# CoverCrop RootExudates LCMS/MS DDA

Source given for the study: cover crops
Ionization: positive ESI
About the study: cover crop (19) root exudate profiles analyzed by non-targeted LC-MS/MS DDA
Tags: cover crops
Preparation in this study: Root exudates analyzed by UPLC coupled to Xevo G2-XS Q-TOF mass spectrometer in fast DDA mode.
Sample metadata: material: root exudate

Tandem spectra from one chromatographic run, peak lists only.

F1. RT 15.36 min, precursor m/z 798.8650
over 20%: 798.8536
5 to 20%: 277.0630	295.2281	301.1340	333.1669	496.3809	501.5469	559.9996	567.4514	634.9291	781.5268

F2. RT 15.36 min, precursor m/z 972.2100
over 20%: 117.0971	244.1584	244.1721	451.3368	798.8597	806.2728	813.5197	966.9732	968.6383	969.2790	972.1956
5 to 20%: 173.1167	198.1215	360.4232	439.3788	738.5188	895.6189	924.1415	932.9879

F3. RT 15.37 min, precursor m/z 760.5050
over 20%: 760.5048
5 to 20%: 117.0892	137.0240	175.1217	298.2627	311.1849	316.9570	331.2234	426.2862	485.9639	524.0980	576.2100	582.4368	587.3852	590.9705	604.4419	659.4313	669.1194	680.4623	694.4844	733.1920	747.4681

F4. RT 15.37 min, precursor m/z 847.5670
over 20%: 847.5712
5 to 20%: 437.9260	705.5112	765.9679	821.5042	830.6180
up to 5%: 185.1559	398.0802	421.2035	530.2880	726.4890	766.9394

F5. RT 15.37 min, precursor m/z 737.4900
over 20%: 175.1335	226.0999	450.3312	535.9182	616.6516	729.8863

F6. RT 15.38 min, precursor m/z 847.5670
over 20%: 847.5691
5 to 20%: 413.9734	427.4260	562.3683	678.4448	785.8831
up to 5%: 104.1043	179.1371	379.0140	425.0858	479.2529	564.3526	591.5445	751.0963	803.6901	833.4726

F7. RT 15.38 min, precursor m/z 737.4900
over 20%: 737.4980
5 to 20%: 179.1636	219.0301	380.2392	639.6385
up to 5%: 123.1149	133.0646	203.0665	231.1782	413.2635	605.6018	639.4100	652.1697

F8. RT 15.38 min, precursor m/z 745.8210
over 20%: 745.8290
5 to 20%: 177.1016	234.1802	250.1534	293.1994	354.0750	362.7470	541.3993	546.4232	564.8477	575.3598	575.4047	604.4208	659.3951	701.5012	718.4753	737.3341
up to 5%: 475.2733	611.2000	661.7015	675.4672	733.6288

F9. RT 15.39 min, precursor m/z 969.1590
over 20%: 969.1502
5 to 20%: 175.1305	273.2078	295.1945	445.3421	478.8734	759.5068	810.7720	818.2102	843.5835	857.7082	888.9736	900.1630	948.1985
up to 5%: 232.1065	270.7018	540.8351	765.1508	779.7714	793.5129	817.2722	837.0659

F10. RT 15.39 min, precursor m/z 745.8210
over 20%: 745.8297
5 to 20%: 89.0654	283.7145	343.2602	418.4865	484.3605	571.0208	645.4008	725.7185
up to 5%: 133.0960	197.0800	213.1094	233.1738	244.1291	392.0060	436.3791	461.3636	664.9722

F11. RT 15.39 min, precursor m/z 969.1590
over 20%: 969.1497
5 to 20%: 121.1004	285.7349	299.7166	380.0848	490.2444	495.3232	506.9179	546.4166	626.1156	640.4543	643.4803	680.4612	779.5099	816.8557	853.7402	862.2415	912.6146	928.9302	941.3467	964.6585

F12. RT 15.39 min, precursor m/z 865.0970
over 20%: 865.1010
5 to 20%: 265.0724	331.2018	460.2621	523.4906	709.0423
up to 5%: 786.0428	818.0228	847.5666

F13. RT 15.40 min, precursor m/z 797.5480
over 20%: 75.0444	115.1020	259.2518	302.2306	319.1527	402.1533	426.9935	503.3121	525.8492	535.3524	573.8818	577.5343	604.8986	633.4196	644.6452	665.0171	667.4294	717.0612	724.4018	730.3705	735.4910	765.5150

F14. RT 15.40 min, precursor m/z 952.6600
over 20%: 952.6619
5 to 20%: 298.2445	419.2792	740.2435	764.8246	838.5534

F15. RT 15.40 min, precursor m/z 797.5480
over 20%: 129.0828	267.1714	380.7402	385.8034	414.2104	442.0746	468.3140	472.8087	582.8854	584.2916	600.4854	628.4023	648.4357	693.8077	701.9636	712.9801	716.9684	753.9803	769.4898	769.8434	780.5798	797.5408

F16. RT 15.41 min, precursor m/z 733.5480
over 20%: 733.5463
up to 5%: 155.1145	178.1227	183.0748	233.1744	265.1060	383.4052	477.3241	505.3363	505.3578	607.9184	675.9564	676.7782

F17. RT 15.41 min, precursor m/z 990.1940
over 20%: 990.1833
5 to 20%: 832.7114	896.8635
up to 5%: 357.0653	628.4995	711.5658	737.8629	819.2296	858.8757	877.5355	909.9548	923.2073

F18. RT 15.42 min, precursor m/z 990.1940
over 20%: 956.5833	990.1879
5 to 20%: 763.7170
up to 5%: 173.1163	321.1979	369.1165	589.8802	738.4836	776.5214	866.8406	887.8898	939.4052	968.2921	988.2495

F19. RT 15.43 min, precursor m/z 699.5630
over 20%: 338.2860	345.1093	385.3395	447.0608	574.9519	582.0481	585.5820	634.8848	660.7485	664.2821	698.0121

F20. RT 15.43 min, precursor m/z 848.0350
over 20%: 554.0023	628.0981	706.7037	725.3354	781.4885	782.4802	806.9560

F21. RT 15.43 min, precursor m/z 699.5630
over 20%: 101.0967	157.1004	305.1379	307.9536	323.0520	343.1244	352.3336	437.2815	468.3779	495.2200	500.9199	525.2687	572.1255	587.1603	618.9836	658.4734	681.5518	688.6290

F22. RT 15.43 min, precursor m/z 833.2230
over 20%: 833.2218
5 to 20%: 175.1320	356.0839	408.9331	430.0904	476.1747	496.9246	503.1157	528.8774	539.9714	602.1050	650.2374	724.9247	771.6252	821.9785
up to 5%: 355.0648	367.3571	573.4685	817.7881

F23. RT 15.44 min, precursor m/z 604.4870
over 20%: 97.1015	138.1369	161.0883	204.0142	327.0872	342.7043	355.2234	431.3278	446.2456	564.4385	565.6942	604.4921

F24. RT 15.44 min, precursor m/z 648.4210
over 20%: 327.8062	381.0051

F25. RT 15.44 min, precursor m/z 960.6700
over 20%: 960.6609
up to 5%: 348.0182	463.2265	504.6879	618.3168	690.4192	764.0117	823.8770	909.6049

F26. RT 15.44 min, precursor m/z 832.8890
over 20%: 107.9681	117.0905	117.0999	217.9348	271.0002	355.0880	524.3506	531.4198	578.1498	589.8712	648.4260	653.0958	667.4313	690.4481	691.3845	736.9587	740.5070	777.5154	796.5008	803.6451	832.8870

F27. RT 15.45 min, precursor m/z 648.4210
over 20%: 631.1851

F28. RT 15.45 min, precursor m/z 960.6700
over 20%: 960.6628
up to 5%: 115.0728	319.0375	595.9740	648.4348	660.9572	671.3123	781.0205	789.6539	887.7312	892.9219	919.1990

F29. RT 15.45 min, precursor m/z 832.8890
over 20%: 233.1811	259.9291	282.0550	313.0809	329.1810	355.0518	426.9693	461.7525	462.0919	504.8502	578.1418	611.2523	630.5386	660.3998	712.4604	733.0867	745.5114	790.1555	791.9702	796.0067	797.5208	819.9877

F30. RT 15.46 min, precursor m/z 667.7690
over 20%: 188.0988	226.9415	244.9300	369.3102	409.2653	410.2634	429.9659	439.2897	439.8972	451.4795	498.8166	573.4362	579.7294	584.6786	599.3645	648.4508	648.7599
